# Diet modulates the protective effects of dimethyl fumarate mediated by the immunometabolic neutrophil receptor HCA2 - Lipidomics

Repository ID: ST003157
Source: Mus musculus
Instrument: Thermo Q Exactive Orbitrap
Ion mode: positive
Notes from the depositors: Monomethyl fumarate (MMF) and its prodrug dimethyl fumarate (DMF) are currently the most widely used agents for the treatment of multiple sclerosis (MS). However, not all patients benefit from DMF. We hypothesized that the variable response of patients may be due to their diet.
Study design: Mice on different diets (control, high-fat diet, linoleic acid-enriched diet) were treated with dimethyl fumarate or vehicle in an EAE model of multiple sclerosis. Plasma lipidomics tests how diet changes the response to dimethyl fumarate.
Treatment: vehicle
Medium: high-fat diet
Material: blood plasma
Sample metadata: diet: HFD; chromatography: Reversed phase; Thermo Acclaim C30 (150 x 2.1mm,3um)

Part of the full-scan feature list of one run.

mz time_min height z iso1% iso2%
754.466 7.31 3.8e5 - - -
796.583 7.31 2.8e5 - - -
750.504 7.31 2.5e5 - - -
829.679 7.34 4.8e5 - - -
858.524 7.34 3.7e5 - - -
770.560 7.34 2.6e5 - - -
872.577 7.34 2.4e5 - - -
914.595 7.34 2.3e5 2 112 -
762.504 7.37 1.0e6 1 53 -
812.521 7.37 8.3e5 1 66 -
703.823 7.37 7.3e5 3 117 -
1068.731 7.37 6.7e5 2 91 -
1606.076 7.37 6.0e5 1 111 -
1243.750 7.37 3.9e5 - - -
621.487 7.37 3.5e5 - - -
801.646 7.37 3.3e5 - - -
803.660 7.37 3.2e5 - - -
590.453 7.37 2.9e5 - - -
892.583 7.37 2.6e5 2 128 -
622.490 7.37 2.4e5 - - -
920.537 7.41 8.3e6 1 60 18
774.563 7.41 6.0e6 1 43 14
1682.110 7.41 4.1e6 1 101 54
796.545 7.41 1.4e6 1 47 -
937.525 7.41 9.6e5 - - -
853.049 7.41 7.9e5 - - -
910.507 7.41 7.7e5 1 86 31
889.617 7.41 7.3e5 1 52 33
1056.512 7.41 7.3e5 1 68 -
1242.325 7.41 7.1e5 2 201 -
934.554 7.41 6.1e5 1 52 -
1553.095 7.41 5.0e5 1 136 -
1556.067 7.41 4.9e5 1 113 -
937.110 7.41 4.7e5 - - -
1197.551 7.41 4.2e5 - - -
1632.094 7.45 5.2e6 1 99 -
870.521 7.45 5.2e6 1 53 14
630.445 7.45 4.9e6 1 31 -
1611.116 7.45 4.3e6 1 71 -
868.523 7.45 3.9e6 1 49 -
